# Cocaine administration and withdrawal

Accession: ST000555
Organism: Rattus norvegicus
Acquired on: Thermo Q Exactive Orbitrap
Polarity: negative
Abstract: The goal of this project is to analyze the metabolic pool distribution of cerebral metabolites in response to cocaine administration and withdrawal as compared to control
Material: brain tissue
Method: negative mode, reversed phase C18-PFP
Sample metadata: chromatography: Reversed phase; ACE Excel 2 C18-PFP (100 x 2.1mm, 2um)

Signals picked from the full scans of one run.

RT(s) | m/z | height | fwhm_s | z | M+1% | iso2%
36 | 87.0 | 2.7e4 | 3 | - | - | -
36 | 161.1 | 2.3e4 | 3 | - | - | -
36 | 636.8 | 2.0e4 | 3 | - | - | -
36 | 290.1 | 1.9e4 | 2 | 1 | 24 | -
36 | 387.9 | 1.6e4 | 1 | - | - | -
36 | 255.1 | 1.5e4 | 2 | - | - | -
36 | 703.8 | 1.5e4 | 3 | - | - | -
36 | 317.1 | 8.6e3 | 4 | - | - | -
36 | 85.0 | 8.4e3 | 3 | - | - | -
36 | 273.0 | 7.7e3 | 2 | - | - | -
36 | 188.1 | 4.1e4 | 2 | - | - | -
36 | 898.7 | 3.7e4 | 1 | 1 | 52 | -
36 | 659.9 | 3.6e4 | 2 | - | - | -
36 | 757.8 | 3.6e4 | 2 | - | - | -
36 | 475.9 | 3.5e4 | 1 | - | - | -
36 | 940.8 | 3.3e4 | 1 | - | - | -
36 | 856.7 | 3.3e4 | 2 | - | - | -
36 | 616.9 | 3.1e4 | 2 | - | - | -
36 | 813.7 | 2.6e4 | 2 | - | - | -
36 | 312.0 | 2.5e4 | 2 | - | - | -
36 | 504.8 | 2.0e4 | 1 | - | - | -
36 | 832.7 | 1.6e4 | 1 | - | - | -
36 | 812.7 | 1.6e4 | 1 | - | - | -
36 | 911.2 | 1.4e4 | 2 | - | - | -
36 | 690.8 | 1.4e4 | 2 | - | - | -
36 | 648.6 | 1.3e4 | 2 | - | - | -
36 | 339.0 | 9.7e3 | 1 | - | - | -
36 | 735.0 | 9.4e3 | 3 | - | - | -
36 | 679.6 | 9.2e3 | 2 | - | - | -
36 | 699.8 | 7.6e3 | 2 | - | - | -
36 | 204.1 | 7.1e3 | 3 | - | - | -
37 | 241.1 | 3.8e4 | 2 | - | - | -
37 | 701.9 | 3.8e4 | 2 | 1 | 38 | -
37 | 843.9 | 3.5e4 | 2 | 1 | 40 | -
37 | 842.9 | 3.2e4 | 2 | - | - | -
37 | 113.1 | 3.2e4 | 2 | - | - | -
37 | 800.7 | 3.1e4 | 3 | - | - | -
37 | 758.8 | 3.0e4 | 2 | - | - | -
37 | 799.9 | 3.0e4 | 2 | - | - | -
37 | 983.8 | 2.4e4 | 2 | 1 | 67 | -
